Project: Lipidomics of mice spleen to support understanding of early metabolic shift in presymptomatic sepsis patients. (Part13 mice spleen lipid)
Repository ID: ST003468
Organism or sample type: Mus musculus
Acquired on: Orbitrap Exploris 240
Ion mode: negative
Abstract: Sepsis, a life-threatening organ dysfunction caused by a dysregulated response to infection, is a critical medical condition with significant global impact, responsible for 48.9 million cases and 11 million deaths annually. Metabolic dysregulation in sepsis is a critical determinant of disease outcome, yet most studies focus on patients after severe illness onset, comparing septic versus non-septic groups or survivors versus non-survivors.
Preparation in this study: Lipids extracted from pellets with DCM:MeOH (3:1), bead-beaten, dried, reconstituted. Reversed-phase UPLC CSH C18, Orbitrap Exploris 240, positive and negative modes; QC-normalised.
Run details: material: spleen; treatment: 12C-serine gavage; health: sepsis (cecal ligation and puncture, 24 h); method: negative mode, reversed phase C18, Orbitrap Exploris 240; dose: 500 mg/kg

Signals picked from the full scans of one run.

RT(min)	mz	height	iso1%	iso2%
1.09	553.048	3.2e5	54	-
1.09	547.072	2.4e5	-	-
1.09	824.245	2.4e5	35	-
1.09	475.071	2.1e5	-	-
1.09	477.068	1.9e5	-	-
1.09	441.221	1.7e5	-	-
1.09	700.305	1.3e5	-	-
1.10	630.235	4.9e5	42	-
1.10	319.228	4.3e5	22	-
1.10	339.200	4.1e5	-	-
1.10	221.155	3.5e5	-	-
1.10	698.223	2.0e5	-	-
1.10	419.051	1.7e5	-	-
1.10	549.010	1.5e5	-	-
1.11	544.997	2.1e5	-	-
1.11	515.958	2.0e5	-	-
1.11	600.007	1.6e5	-	-
1.11	252.997	1.4e5	-	-
1.12	299.002	3.2e5	-	-
1.13	562.012	4.3e5	34	25
1.13	606.236	1.4e5	-	-
1.15	551.983	2.7e5	45	-
1.15	502.137	1.6e5	-	-
1.15	658.230	1.3e5	-	-
1.17	609.038	2.2e5	45	34
1.18	658.333	1.6e5	31	-
1.18	504.273	1.4e5	23	-
1.18	720.304	1.4e5	35	-
1.18	553.981	1.3e5	44	-
1.18	228.960	1.3e5	-	-
1.19	554.288	3.1e5	34	-
1.19	533.058	2.6e5	39	-
1.19	204.974	1.7e5	-	-
1.19	239.949	1.3e5	-	-
1.20	221.842	4.4e5	-	-
1.20	215.868	2.5e5	-	-
1.20	217.866	2.0e5	-	-
1.21	207.837	2.7e5	-	-
1.21	255.822	1.6e5	-	-
1.23	502.294	8.6e5	29	5
1.23	626.002	1.8e5	51	59
1.23	607.077	1.6e5	54	33
1.23	257.819	1.4e5	-	-
1.23	261.892	1.3e5	-	-
1.25	549.053	2.4e5	43	-
1.25	567.981	1.9e5	39	52
1.25	636.031	1.8e5	43	30
1.25	527.297	1.3e5	-	-
1.26	557.956	1.8e5	38	64
1.26	530.982	1.4e5	30	-
1.26	284.031	1.3e5	-	-
1.27	497.946	7.2e5	36	79
1.27	283.031	6.2e5	-	-
1.27	501.940	2.0e5	26	-
1.27	229.874	1.9e5	-	-
1.27	505.980	1.5e5	42	-
1.27	371.066	1.3e5	38	-
1.28	563.033	3.4e5	36	-
1.28	581.957	1.9e5	-	-
1.28	229.921	1.2e5	-	-
1.29	219.845	6.3e5	-	-
1.29	489.278	2.1e5	34	-
1.30	473.282	7.8e5	31	6
1.32	341.049	3.3e5	-	-
1.32	255.233	2.2e5	-	-
1.32	556.318	1.5e5	-	-
1.33	634.333	3.9e5	36	-
1.33	696.304	3.8e5	36	-
1.33	489.259	2.7e5	27	-
1.33	460.283	2.3e5	31	-
1.33	764.291	1.7e5	59	-
1.33	506.325	1.5e5	23	-
1.33	618.308	1.4e5	-	-
1.34	436.059	8.5e5	31	36
1.34	587.960	7.8e5	48	84
1.34	499.072	6.7e5	47	53
1.34	426.031	6.0e5	23	80
1.34	463.095	6.0e5	46	-
1.34	298.047	4.9e5	-	-
1.34	563.069	4.8e5	43	30
1.34	597.988	4.2e5	53	37
1.34	446.088	4.1e5	18	-
1.34	581.998	3.9e5	42	-
1.34	299.044	3.5e5	17	-
1.34	818.180	3.2e5	55	-
1.34	592.022	2.4e5	58	41
1.34	591.955	2.1e5	67	-
1.34	526.090	2.0e5	40	-
1.34	530.023	1.8e5	27	-
1.34	742.181	1.7e5	71	-
1.34	551.069	1.7e5	33	-
1.34	423.074	1.6e5	34	47
1.34	530.302	1.5e5	-	-
1.34	904.111	1.4e5	-	-
1.34	828.112	1.4e5	59	43
1.34	549.988	1.3e5	-	-
1.36	579.063	4.9e5	45	29
1.36	608.318	4.1e5	30	-
1.36	670.288	3.6e5	34	-
1.36	571.972	2.7e5	35	72
1.36	480.309	2.5e5	-	-
1.36	225.897	1.7e5	-	-
1.36	905.112	1.4e5	74	-
1.37	738.276	2.0e5	-	-
1.37	549.016	1.8e5	49	-
1.38	511.962	8.2e5	35	82
1.38	515.956	2.0e5	-	-
1.38	658.268	1.4e5	-	-
1.38	596.297	1.3e5	-	-
1.38	544.997	1.3e5	-	-
1.39	581.958	9.0e5	41	56
1.39	591.987	5.7e5	45	24
1.39	493.133	2.7e5	-	-
1.39	512.058	1.6e5	-	-
1.41	447.064	5.1e5	46	-
1.41	225.008	3.5e5	-	-
1.41	902.131	3.2e5	85	69
1.41	620.092	2.8e5	-	-
1.41	623.029	2.3e5	-	-
1.41	607.008	1.5e5	-	-
1.41	882.279	1.2e5	-	-
1.42	656.021	9.3e5	43	31
1.42	225.025	7.1e5	-	-
1.42	203.087	6.4e5	-	-
1.42	621.091	6.2e5	58	30
1.42	551.086	4.8e5	44	32
1.42	619.016	4.2e5	-	-
1.42	507.122	3.6e5	-	-
1.42	674.026	3.3e5	46	-
1.42	593.097	3.2e5	50	31
1.42	591.976	3.2e5	-	-
1.42	544.038	3.0e5	-	-
1.42	487.113	2.7e5	-	-
1.42	203.074	2.5e5	-	-
1.42	1439.275	2.4e5	113	96
1.42	641.377	1.9e5	48	-
1.42	488.113	1.9e5	-	-
1.42	688.039	1.8e5	61	-
1.42	201.071	1.7e5	-	-
1.42	1020.158	1.7e5	-	-
1.42	703.348	1.7e5	-	-
1.42	591.136	1.4e5	-	-
1.42	551.012	1.4e5	-	-
1.42	1022.153	1.4e5	-	-
1.42	582.236	1.4e5	-	-
1.42	611.985	1.2e5	-	-
1.43	224.027	1.0e6	-	-
1.43	240.058	9.1e5	-	-
1.43	241.056	8.0e5	-	-
1.43	594.014	8.0e5	41	-
1.43	627.067	7.3e5	57	33
1.43	647.990	7.2e5	40	29
1.43	592.361	7.1e5	27	-
1.43	497.093	5.9e5	43	47
1.43	604.042	5.2e5	40	-
1.43	509.100	4.7e5	49	-
1.43	549.090	4.3e5	42	-
1.43	974.155	4.3e5	81	-
1.43	583.985	3.9e5	47	-
1.43	590.041	3.7e5	56	27
1.43	572.384	2.8e5	-	-
1.43	640.016	2.2e5	47	54
1.43	561.040	2.0e5	-	-
1.43	526.090	1.8e5	-	-
1.43	533.118	1.7e5	-	-
1.43	698.068	1.5e5	-	-
1.43	445.084	1.4e5	-	-
1.43	650.045	1.3e5	-	-
1.43	1011.133	1.3e5	-	-
1.44	646.073	2.4e5	51	-
1.44	629.989	1.9e5	59	84
1.45	646.992	5.8e5	-	-
1.45	623.954	5.8e5	41	61
1.45	608.989	4.8e5	55	71
1.45	556.304	4.5e5	50	-
1.45	645.073	3.5e5	-	-
1.45	663.996	2.2e5	62	59
1.45	620.017	2.2e5	-	-
1.45	621.013	1.4e5	-	-
1.46	621.957	4.4e5	51	-
1.49	485.338	7.5e5	29	-
1.50	524.299	6.6e5	24	-
1.50	677.981	3.3e5	-	-
1.50	608.251	1.8e5	26	-
1.50	546.281	1.5e5	-	-
1.51	436.132	1.5e5	-	-
1.52	563.033	9.1e5	37	28
1.52	462.080	8.9e5	17	90
1.52	581.958	6.8e5	42	57
1.52	591.987	4.9e5	43	27
1.52	447.064	3.5e5	-	-
1.52	225.008	3.2e5	-	-
1.52	417.207	2.6e5	21	-
1.52	466.073	2.4e5	22	-
1.52	430.096	1.5e5	22	-
1.52	225.897	1.4e5	-	-
1.53	637.053	1.8e5	54	36
1.53	571.929	1.8e5	37	88
1.53	655.977	1.4e5	50	63
1.54	609.059	2.3e5	61	43
